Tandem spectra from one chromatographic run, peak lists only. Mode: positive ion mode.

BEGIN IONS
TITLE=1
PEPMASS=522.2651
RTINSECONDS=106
230.1393 100
263.1745 63
438.2215 43
215.1409 28
185.1607 25
293.1816 25
212.1275 24
130.0472 21
265.1866 20
231.1406 17
301.1186 17
197.1326 16
126.0572 16
294.1541 15
84.0434 15
86.0989 15
155.0828 15
260.1110 15
259.0955 14
373.1593 14
198.1196 14
275.1705 14
END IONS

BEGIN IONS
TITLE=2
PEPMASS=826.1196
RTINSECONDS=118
622.0289 100
188.0710 36
623.0349 15
205.0985 15
189.0753 5
146.0596 3
624.0256 2
540.0045 2
159.0907 2
118.0648 2
206.0991 1
747.0177 1
END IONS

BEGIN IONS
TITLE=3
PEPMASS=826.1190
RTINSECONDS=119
622.0296 100
188.0704 30
623.0311 15
205.0974 13
189.0742 5
540.0057 2
159.0920 2
146.0581 2
624.0424 2
END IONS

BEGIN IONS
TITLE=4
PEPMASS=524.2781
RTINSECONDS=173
425.2084 100
171.1494 49
425.7109 41
376.6844 24
426.2113 18
508.2431 16
199.1439 13
377.1864 12
245.1173 11
120.0801 8
172.1511 6
217.1323 5
86.0961 4
509.2367 4
358.2150 3
116.0709 3
342.1800 3
126.0553 3
417.1863 3
455.2589 3
396.1580 3
286.1689 3
END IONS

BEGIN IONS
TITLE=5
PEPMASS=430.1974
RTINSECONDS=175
380.6649 100
430.1967 61
381.1617 57
310.1617 42
86.0956 22
199.1821 18
316.1424 17
310.6674 16
270.1394 12
205.0956 12
423.1950 11
188.0691 10
371.6576 10
428.2332 9
261.1327 9
385.1445 9
330.1358 9
183.1435 7
318.1779 7
307.1345 7
383.1931 7
213.0886 6
END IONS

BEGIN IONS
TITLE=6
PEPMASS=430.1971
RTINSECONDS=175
380.6638 100
430.1964 48
310.1584 32
381.1651 29
86.0956 22
316.1383 16
270.1350 12
330.1454 10
310.6618 10
407.2003 10
215.1389 8
199.1788 8
381.6699 8
261.1266 7
428.2292 7
98.0626 7
84.0430 6
317.1465 6
383.1985 6
269.1431 6
183.1424 5
296.1609 5
END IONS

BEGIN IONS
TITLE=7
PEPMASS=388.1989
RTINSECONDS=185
120.0812 100
177.1034 98
171.1479 95
369.1738 69
166.0852 68
86.0950 57
368.6732 54
297.1401 49
245.1044 43
346.1743 43
197.1299 42
320.1423 40
384.6641 38
346.6652 35
360.1625 33
361.6659 32
352.6607 31
349.1089 31
386.1724 29
211.1046 29
385.1630 25
131.0468 24
END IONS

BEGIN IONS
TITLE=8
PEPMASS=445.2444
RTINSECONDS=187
229.1550 100
136.0758 65
235.1448 65
245.1285 58
383.2307 44
286.1787 41
217.1375 39
155.0820 24
384.2324 23
263.1433 18
137.0812 17
230.1601 16
399.1992 14
342.1812 13
127.0893 12
110.0672 12
398.6731 12
360.1868 11
400.2029 11
183.1522 11
235.0706 11
173.1301 10
END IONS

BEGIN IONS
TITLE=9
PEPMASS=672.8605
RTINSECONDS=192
473.2759 100
474.2781 28
376.2233 12
245.1285 5
377.2291 5
298.1818 4
475.2793 4
342.1786 4
171.1490 4
360.1917 3
397.2436 3
296.2041 3
120.0800 3
171.1126 3
197.1304 2
195.1133 2
199.1066 2
199.1422 2
167.1195 2
126.0554 2
147.0779 2
497.3125 2
END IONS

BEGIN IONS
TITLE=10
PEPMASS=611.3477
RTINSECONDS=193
245.1135 100
583.3271 18
296.1989 18
197.1294 18
584.3245 14
246.1176 13
342.1844 11
86.0958 9
395.2665 8
169.1321 8
427.2709 8
455.2616 7
472.2937 7
120.0824 6
209.0917 6
355.1565 5
555.3303 5
84.0432 5
198.1315 4
492.3120 4
367.2667 4
456.2625 4
END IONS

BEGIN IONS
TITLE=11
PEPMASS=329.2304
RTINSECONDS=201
329.2289 100
224.1200 11
84.0816 10
212.0190 10
224.9562 10
140.0566 9
292.1249 9
129.0288 8
309.2434 8
99.0412 8
233.9364 8
199.0403 8
184.9336 8
212.9887 7
259.1275 7
231.1735 7
264.1154 7
229.0933 6
187.9847 6
301.1522 4
END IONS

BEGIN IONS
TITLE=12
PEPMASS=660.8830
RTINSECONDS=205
344.1806 100
227.1035 58
199.1077 38
455.2693 37
583.3229 35
197.1282 33
296.1953 27
242.1449 23
342.1819 23
345.1837 23
395.2687 19
584.3290 18
229.1215 14
195.1071 13
472.2921 12
261.1591 12
326.1718 12
181.0984 11
86.0955 10
217.1318 10
295.1891 10
169.1333 10
END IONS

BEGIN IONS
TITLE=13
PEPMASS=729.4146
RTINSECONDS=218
200.1406 100
583.3217 87
228.1359 72
344.1827 69
227.1015 61
101.0693 53
326.1737 42
584.3336 38
345.1888 37
342.1816 36
217.1332 29
245.1120 26
638.3293 26
640.3356 26
368.2015 23
86.0576 21
346.1935 21
409.2150 21
199.1063 21
86.0969 20
155.1167 19
295.1943 19
END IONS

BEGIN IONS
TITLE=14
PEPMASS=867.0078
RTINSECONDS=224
473.2771 100
344.1812 41
474.2779 38
342.1820 18
86.0964 14
227.1013 13
197.1300 12
360.1949 10
583.3124 10
86.0611 9
247.1255 9
638.3545 8
585.3262 8
522.2697 8
654.3784 8
230.1148 7
472.2777 7
226.1221 7
245.1161 7
725.4194 7
545.8103 7
264.1468 7
END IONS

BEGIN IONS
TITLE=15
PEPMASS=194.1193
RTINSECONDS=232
135.0432 100
107.0478 70
126.9369 10
168.9276 10
149.1077 10
122.0838 10
122.1000 9
141.1421 9
146.1142 8
180.9087 8
135.0897 7
136.0481 7
108.0526 7
154.0768 7
165.1414 7
END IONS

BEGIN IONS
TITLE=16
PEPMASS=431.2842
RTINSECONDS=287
429.2613 100
90.9785 84
82.9474 49
99.0432 44
137.0548 44
322.9728 44
312.1600 43
372.8394 42
226.9456 41
415.2400 41
191.0812 40
347.0831 39
353.2467 39
249.1422 38
297.1429 36
128.9518 34
166.9336 31
212.9443 27
229.0392 23
END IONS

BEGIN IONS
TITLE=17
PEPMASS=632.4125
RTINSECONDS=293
355.2635 100
356.2668 40
465.2528 26
431.2755 23
447.2427 22
373.2742 20
466.2566 11
448.2444 7
374.2722 6
483.2676 6
357.2701 6
337.2525 5
432.2836 4
410.2515 3
428.2646 2
419.2629 2
429.2383 2
449.2858 2
428.7688 2
245.1536 2
484.2759 2
401.2548 2
END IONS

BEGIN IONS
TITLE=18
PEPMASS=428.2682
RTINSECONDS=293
355.2631 100
356.2674 23
373.2744 7
245.1533 5
337.2519 5
411.2242 5
357.2685 4
199.1488 3
227.1783 3
319.2404 3
213.1639 3
159.1160 3
147.1170 2
227.1432 2
185.1323 2
273.1865 2
255.2088 2
145.1010 2
119.0852 2
259.1700 2
173.1338 2
412.2325 1
END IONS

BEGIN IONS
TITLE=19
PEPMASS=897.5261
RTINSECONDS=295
489.2360 100
490.2383 35
491.2329 28
453.2572 17
492.2399 11
431.2767 11
861.5425 10
80.9469 9
454.2566 6
897.5306 4
505.2180 3
856.5314 3
894.5031 3
355.2679 3
356.2745 3
547.5754 3
632.4332 3
855.5253 3
635.8329 3
711.2961 3
483.2619 3
466.2508 3
END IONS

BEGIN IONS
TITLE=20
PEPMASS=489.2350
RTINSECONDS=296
465.2516 100
80.9469 96
447.2376 91
431.2779 85
453.2642 82
82.9463 63
454.2626 35
429.2279 32
433.2474 29
483.2656 28
411.2196 24
466.2498 22
211.1422 20
448.2468 17
125.0524 14
209.1211 14
325.1483 13
460.2250 12
199.1566 12
432.2853 12
449.2726 12
95.0882 12
END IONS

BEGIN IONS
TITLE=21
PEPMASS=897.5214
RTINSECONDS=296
489.2387 100
491.2354 30
453.2612 14
490.2369 13
492.2340 13
454.2693 11
431.2867 11
856.5454 6
491.3066 3
877.4999 3
501.2664 3
489.0797 3
489.1694 3
645.7176 3
355.1672 3
493.2451 3
651.8922 2
471.2665 2
651.3640 2
685.2807 2
279.1001 2
393.0359 2
END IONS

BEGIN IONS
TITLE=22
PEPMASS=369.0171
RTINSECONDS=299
355.2646 100
227.1766 17
107.0896 14
199.1472 11
213.1474 10
254.2118 10
287.1997 10
273.1855 9
195.1156 9
181.1007 8
247.1750 8
80.9494 8
201.1637 8
231.1406 8
163.0936 7
269.0669 7
324.0655 7
173.1275 7
208.1124 7
285.1814 7
276.9984 7
224.9231 7
END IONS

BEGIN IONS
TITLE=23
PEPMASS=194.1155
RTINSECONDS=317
135.0445 100
107.0494 58
194.1137 12
136.0486 10
124.1168 9
155.9770 9
133.0176 6
169.0293 6
95.0478 5
98.0584 5
100.0709 5
136.0684 5
153.1409 5
178.1353 5
167.9266 3
END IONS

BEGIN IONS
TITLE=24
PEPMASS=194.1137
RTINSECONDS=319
135.0429 100
107.0492 74
136.0452 22
77.0392 12
192.1345 12
108.0516 11
79.0528 11
98.0581 10
99.0044 9
98.0507 8
127.0866 8
137.0513 8
114.9464 7
108.8812 7
154.0693 6
136.9943 5
END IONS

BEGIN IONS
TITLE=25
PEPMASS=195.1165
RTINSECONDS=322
135.0441 100
107.0490 53
110.9373 7
106.9561 7
98.0576 5
END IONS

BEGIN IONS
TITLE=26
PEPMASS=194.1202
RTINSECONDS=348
135.0444 100
107.0486 59
136.0442 22
108.0514 12
162.0717 9
105.0436 8
183.0916 6
137.0031 5
END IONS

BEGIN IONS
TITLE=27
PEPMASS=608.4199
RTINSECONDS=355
357.2795 100
358.2819 27
449.2580 20
431.2463 14
467.2700 13
450.2631 10
394.2646 8
432.2545 8
339.2675 7
468.2763 7
275.1994 4
403.2685 4
195.1359 4
243.2103 4
301.2162 3
247.1658 3
215.1815 3
261.1814 3
321.2614 3
412.2734 2
136.1220 2
608.4125 2
END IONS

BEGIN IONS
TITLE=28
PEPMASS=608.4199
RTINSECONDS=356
357.2790 100
358.2818 28
449.2543 21
467.2701 20
431.2474 13
450.2576 6
359.2885 6
195.1395 5
275.2009 5
339.2667 5
394.2701 5
413.2334 4
261.1848 4
161.1328 4
229.1947 4
412.2738 3
403.2658 3
468.2711 3
608.4229 3
403.7698 3
263.1985 2
163.1457 2
END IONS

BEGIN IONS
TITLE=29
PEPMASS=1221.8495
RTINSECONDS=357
829.5563 100
830.5581 53
437.2653 43
824.5471 15
825.5485 14
831.5671 14
438.2662 12
823.5309 3
832.5688 3
827.5389 3
826.5541 3
775.5315 2
455.2791 2
439.2675 2
757.5231 1
833.5690 1
432.2609 1
END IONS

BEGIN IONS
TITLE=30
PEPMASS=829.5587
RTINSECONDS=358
437.2638 100
437.1947 20
438.2735 13
439.2744 10
415.2812 7
829.5598 6
416.2873 5
472.2789 3
825.5374 3
438.2038 3
357.2812 3
435.2458 3
455.2662 3
358.2874 2
440.2639 2
437.1460 2
436.1781 2
161.1366 2
449.2483 2
757.5378 2
261.1864 2
826.5488 2
END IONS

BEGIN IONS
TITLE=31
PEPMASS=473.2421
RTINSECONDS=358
80.9474 100
415.2812 72
437.2641 34
431.2476 30
467.2695 30
449.2566 27
433.3066 23
456.2755 22
416.2795 22
413.2265 20
473.2434 14
365.1801 12
435.2411 12
82.9421 10
86.0944 10
419.2645 10
90.9757 9
414.2425 8
426.4375 8
311.1683 8
430.3077 7
450.2574 7
END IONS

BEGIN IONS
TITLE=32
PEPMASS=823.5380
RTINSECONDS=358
823.5396 100
449.2574 84
437.2610 66
431.2780 57
431.2445 51
415.2818 23
437.1957 19
609.8820 17
467.2661 16
450.2630 15
628.3864 15
627.3935 12
678.3754 10
210.1189 9
375.1567 9
468.2754 9
384.1570 9
764.2914 9
437.3218 9
290.9057 7
413.2705 7
363.3045 7
END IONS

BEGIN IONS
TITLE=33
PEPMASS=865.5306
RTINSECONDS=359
473.2402 100
437.2585 39
474.2483 14
475.2391 13
438.2618 9
476.2458 6
246.0777 6
80.9476 5
398.2802 5
229.1176 4
415.2840 4
473.1855 4
712.3826 4
573.2402 3
120.0797 3
473.4064 3
682.3666 3
698.1276 3
801.0442 3
825.5599 3
455.2697 3
478.2974 3
END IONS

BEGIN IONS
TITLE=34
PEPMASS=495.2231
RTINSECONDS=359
437.2633 100
438.2625 16
412.1915 14
90.9781 12
229.1822 10
429.0917 10
222.1619 9
411.2000 9
452.2366 9
289.1660 9
433.3041 9
107.9656 9
433.1851 9
457.1817 8
410.1842 8
467.2895 8
207.0079 7
432.2491 7
413.2288 7
285.0875 7
294.9222 7
307.0971 7
END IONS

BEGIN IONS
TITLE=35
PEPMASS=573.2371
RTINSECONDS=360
437.2649 100
449.2661 12
467.2529 12
438.2531 11
513.1527 9
161.0962 8
419.2349 7
247.9294 6
439.2720 6
531.1830 6
521.2416 6
413.2466 5
433.2840 5
305.0599 5
378.0283 5
508.2253 5
169.1172 5
415.2742 5
520.2164 5
559.0529 5
505.2434 4
END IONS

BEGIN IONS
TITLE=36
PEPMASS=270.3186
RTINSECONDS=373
270.3169 100
186.2214 44
116.9793 12
184.2086 10
83.0857 10
114.1251 10
179.0818 9
195.1268 9
81.0683 8
204.0763 8
103.1270 7
245.0701 6
111.0802 6
180.9697 6
END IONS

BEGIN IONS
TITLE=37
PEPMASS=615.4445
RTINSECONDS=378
615.4474 100
344.8333 12
315.9541 12
472.8278 11
333.9586 11
478.7570 11
287.0102 11
295.9818 10
343.1385 10
600.2784 10
379.1897 10
612.6230 10
118.9716 9
164.9308 9
350.8884 9
500.7643 9
249.1440 9
280.8909 9
289.9376 9
556.8835 8
190.9408 8
478.9799 7
END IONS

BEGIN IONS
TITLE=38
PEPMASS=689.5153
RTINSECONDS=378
689.5194 100
226.9523 17
90.9778 10
437.2651 8
158.9640 8
200.9530 7
378.9267 7
87.0895 6
127.0514 5
216.9181 5
300.9041 5
350.0151 5
432.8710 5
517.8423 5
622.0337 5
462.7647 5
242.9400 5
572.3198 5
169.0904 5
315.1674 5
348.9948 5
132.9885 5
END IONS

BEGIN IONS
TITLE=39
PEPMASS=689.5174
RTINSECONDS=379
689.5172 100
158.9639 5
226.9427 5
264.9256 5
128.9512 4
90.9796 3
200.9541 3
181.0324 3
288.9141 2
406.8774 2
409.9982 2
443.1635 2
346.9520 2
356.7796 2
495.2053 2
268.8432 2
553.1906 2
229.1592 2
415.7728 2
170.0858 2
235.1462 2
274.9939 2
END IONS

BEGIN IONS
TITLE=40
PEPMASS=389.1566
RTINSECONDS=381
247.0433 100
229.0364 56
211.0277 46
248.0527 39
287.0526 31
91.0543 29
325.0755 23
230.0349 21
245.0389 17
323.0822 16
213.0342 15
153.0069 14
190.1616 14
202.0050 13
323.0427 12
92.0622 12
149.0422 12
167.0837 11
171.0469 11
255.2140 11
306.0645 11
137.0580 10
END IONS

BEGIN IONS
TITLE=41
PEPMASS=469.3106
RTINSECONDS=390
469.3139 100
128.9518 24
368.3549 18
466.2136 15
184.8850 13
80.9446 10
240.2324 9
216.1950 9
277.1168 7
397.2585 7
174.9540 7
307.1915 7
200.9537 7
232.9786 7
273.0903 7
222.8998 6
295.3275 6
467.4081 6
309.1662 6
311.2956 6
466.4475 5
134.1289 4
END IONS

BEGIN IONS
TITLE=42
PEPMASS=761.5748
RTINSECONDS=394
761.5661 100
216.9254 15
226.9481 8
90.9773 7
351.0776 6
759.6395 6
420.1893 6
540.1878 6
315.1681 5
320.8546 5
184.8823 5
420.8878 5
121.0287 4
360.8833 4
176.0639 4
485.8003 4
336.9211 4
344.2378 4
349.9825 4
575.5089 4
211.0856 4
422.8200 4
END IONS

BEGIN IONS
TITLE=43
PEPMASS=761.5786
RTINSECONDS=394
761.5723 100
216.9245 32
158.9619 27
226.9515 16
620.8441 13
420.8849 12
256.1005 12
200.9543 12
302.9007 12
314.8582 12
703.0226 11
354.8220 10
432.9266 10
658.3936 10
432.2862 9
452.7801 9
507.1348 9
708.7787 8
285.8257 8
294.8641 8
749.3778 8
128.9523 8
END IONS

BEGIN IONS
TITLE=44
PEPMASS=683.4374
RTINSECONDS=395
683.4380 100
200.9535 17
384.7701 15
252.8824 14
184.8942 12
345.2412 11
158.9624 10
310.9322 10
264.9253 10
90.9766 9
109.0726 9
325.3335 8
97.0285 8
377.3098 8
320.8634 8
399.2574 8
509.3540 8
357.1357 7
366.9792 7
569.2588 7
285.0741 7
450.8887 7
END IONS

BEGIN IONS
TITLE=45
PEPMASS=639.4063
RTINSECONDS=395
639.4039 100
200.9495 14
580.3590 11
243.1207 9
637.1050 8
81.0459 8
305.2409 8
217.0867 7
455.2997 7
615.9780 7
131.0873 7
226.9650 7
595.3010 6
147.9966 6
283.0346 6
368.7985 6
228.8752 6
264.9270 6
332.9013 6
227.9587 6
209.0176 5
230.9659 5
END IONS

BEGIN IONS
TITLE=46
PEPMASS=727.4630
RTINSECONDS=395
727.4575 100
128.9517 21
226.9322 12
249.1418 12
476.1994 11
614.1921 10
642.9897 10
280.1170 10
673.6669 10
387.2451 9
465.0237 9
479.2342 8
140.0658 8
162.9960 8
613.1359 8
374.9149 8
343.1353 7
396.0975 7
420.8064 7
90.9772 7
296.9925 7
420.9010 7
END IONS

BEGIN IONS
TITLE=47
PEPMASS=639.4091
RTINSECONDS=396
639.4016 100
567.3463 7
226.9618 7
248.0954 5
264.2701 5
399.8654 5
136.0853 5
194.0168 5
300.8932 5
307.2580 5
399.1683 5
438.2657 5
158.9635 5
429.2261 5
240.9252 5
284.8358 5
307.9070 5
364.9295 4
335.1888 4
400.3233 4
378.9135 4
637.3379 4
END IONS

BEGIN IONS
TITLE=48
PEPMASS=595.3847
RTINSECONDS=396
595.3801 100
184.8902 21
252.8728 21
226.9447 10
253.8769 10
90.9764 9
199.0916 9
236.9341 9
348.8339 9
111.0430 8
421.0018 8
473.2366 8
257.0201 7
290.1021 7
121.0265 6
419.0245 6
262.8636 6
463.8754 6
200.9539 6
342.7840 6
389.2267 6
477.2051 6
END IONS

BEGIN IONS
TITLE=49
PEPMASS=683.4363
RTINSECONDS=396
683.4359 100
128.9610 16
226.0384 15
375.1223 14
654.3541 14
591.0005 12
80.9511 12
420.9111 12
437.2092 12
107.9678 12
161.0232 12
158.9622 11
345.2390 11
457.8393 11
598.8730 11
226.9529 11
227.1218 11
281.0253 10
218.9150 10
320.8555 10
284.9004 10
358.2055 10
END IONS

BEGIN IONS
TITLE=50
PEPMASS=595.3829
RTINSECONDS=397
595.3793 100
200.9532 37
252.8794 20
192.9182 17
184.8872 16
253.8741 13
593.4252 12
320.8714 11
101.0569 11
121.0386 11
361.3260 10
412.2374 10
179.1023 9
217.9222 9
431.2358 9
456.8323 8
415.2824 8
542.2446 8
90.9744 8
158.9571 8
515.3032 8
216.9227 7
END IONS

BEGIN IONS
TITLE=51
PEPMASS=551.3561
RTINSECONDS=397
551.3537 100
345.2442 12
158.9612 9
91.0551 8
280.9723 8
439.2702 7
226.9493 7
437.2693 7
437.1857 6
417.2178 6
441.2649 6
208.8904 6
363.2477 5
290.9414 5
451.1763 5
475.2003 5
465.2321 5
184.8929 5
416.2860 4
468.9818 4
340.9797 4
531.2532 4
END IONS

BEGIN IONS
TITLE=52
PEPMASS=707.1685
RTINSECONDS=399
707.1689 100
200.9525 23
363.8497 14
226.9541 12
644.0057 11
423.2368 10
310.9258 8
184.0766 8
648.5359 7
202.8994 7
336.9168 7
400.8184 7
455.2154 7
542.1816 7
227.9569 6
437.2052 6
228.9607 6
254.2915 6
364.8983 6
316.9643 6
501.2488 6
442.1300 6
END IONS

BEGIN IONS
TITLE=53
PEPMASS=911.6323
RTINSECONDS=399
911.6263 100
226.9531 51
200.9504 43
315.1928 22
570.2312 17
459.8942 14
258.9117 13
184.0722 13
338.9288 13
462.8866 12
317.1746 12
707.1683 11
391.2062 11
507.1241 10
468.8154 10
320.8767 10
453.1579 10
549.0737 10
737.1543 10
784.6352 10
217.0849 9
463.8598 9
END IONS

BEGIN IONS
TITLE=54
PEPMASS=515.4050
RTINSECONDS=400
83.0601 100
242.8486 14
283.2657 12
128.9549 9
184.8863 7
513.3403 5
240.9686 5
284.8461 4
102.0879 4
455.3372 4
118.9696 4
202.0579 4
270.2489 3
283.1369 3
372.2917 3
95.0853 3
224.8771 3
185.1122 3
512.5066 3
310.8332 3
513.2051 3
244.8503 3
END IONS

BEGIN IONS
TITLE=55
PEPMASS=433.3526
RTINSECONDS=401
90.9771 100
226.9507 44
158.9632 38
184.8895 35
83.0627 14
217.0098 14
252.8726 12
197.0203 11
306.1955 11
156.9588 10
230.0662 9
284.0849 8
431.3189 8
297.0490 8
431.2767 8
194.9859 7
227.9586 7
154.8753 6
205.0352 5
END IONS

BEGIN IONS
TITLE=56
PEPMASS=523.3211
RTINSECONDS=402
455.3330 100
456.3375 16
457.3386 10
320.8659 5
175.0737 4
456.2666 4
196.9738 3
87.0563 3
128.9561 3
455.4050 3
453.2474 3
262.8591 3
275.0738 3
121.9949 2
191.0672 2
207.1210 2
299.0708 2
259.1155 2
101.0607 2
259.1663 2
437.2031 2
252.8767 2
END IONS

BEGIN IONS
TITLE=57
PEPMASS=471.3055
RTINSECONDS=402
200.9521 100
212.2394 36
469.3214 32
230.2506 32
469.2732 27
283.2131 27
103.9855 26
417.3023 22
128.9519 21
424.2599 19
136.0506 18
343.2150 18
270.9740 18
453.3665 18
301.2671 17
336.9244 17
471.3021 17
455.2260 16
468.3078 15
358.2135 13
452.2275 13
END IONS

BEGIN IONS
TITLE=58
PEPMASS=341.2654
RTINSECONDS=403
341.2663 100
83.0823 12
119.0863 11
125.0999 10
112.1153 10
173.1333 10
304.3025 8
84.0895 8
79.0564 8
209.0755 8
228.2576 7
253.1584 7
110.1070 7
121.0977 7
164.9336 7
167.0055 7
216.9195 7
269.2631 7
80.9486 6
220.2134 6
88.0730 6
113.0873 6
END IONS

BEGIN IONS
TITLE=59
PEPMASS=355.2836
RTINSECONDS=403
355.2807 100
90.9781 15
161.1374 12
80.9469 9
302.0753 6
308.1140 6
137.0590 6
177.1209 6
184.8860 6
77.0088 5
167.1400 5
313.2195 5
243.2177 5
313.1316 5
175.1479 5
133.1018 4
137.1337 4
133.0638 4
187.1499 4
245.9840 4
161.1943 3
END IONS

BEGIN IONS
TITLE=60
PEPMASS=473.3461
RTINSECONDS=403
473.3445 100
200.9542 32
270.8855 11
430.2159 10
140.0777 10
158.9624 10
266.0064 10
202.9662 8
213.0541 8
431.1812 8
300.0475 8
453.3168 8
224.8809 7
268.9582 7
413.2685 7
415.2915 7
471.5442 7
132.9839 6
190.9233 6
225.0076 6
289.0835 6
444.3226 6
END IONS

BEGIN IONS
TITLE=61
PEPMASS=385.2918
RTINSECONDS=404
385.2929 100
184.8896 14
383.2731 11
188.0072 6
81.0683 6
246.1111 6
287.0632 6
185.8922 6
315.1898 5
151.1477 5
104.9807 4
120.9890 4
201.0883 4
383.1678 4
END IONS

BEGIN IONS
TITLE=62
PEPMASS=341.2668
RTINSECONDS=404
341.2676 100
100.0726 13
153.1310 8
136.1163 8
126.0982 7
339.3481 7
240.2640 6
339.1960 6
142.1223 6
157.0983 6
186.8902 6
126.1347 6
184.8924 6
90.9756 6
229.1593 5
297.3360 5
86.0983 5
275.0225 5
321.3096 5
123.1163 4
287.0799 4
110.1066 4
END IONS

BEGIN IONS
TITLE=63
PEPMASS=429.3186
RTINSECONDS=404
90.9758 100
429.3161 78
158.9638 76
226.9498 14
241.9496 8
135.0296 7
130.0932 7
311.1381 7
118.9721 6
210.9547 6
313.9164 5
344.8246 5
159.9684 5
266.0708 5
102.8993 5
282.1786 5
405.1533 4
359.2499 3
END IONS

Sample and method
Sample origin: Treponema denticola
Acquired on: maXis
Sample: method: polar C18 reverse phase, positive ESI, maXis Q-ToF; extract: methanol; time: 72 h anaerobic incubation; medium: reinforced clostridial medium with bile salts; strain: Treponema denticola ASLM; material: bacterial culture
Data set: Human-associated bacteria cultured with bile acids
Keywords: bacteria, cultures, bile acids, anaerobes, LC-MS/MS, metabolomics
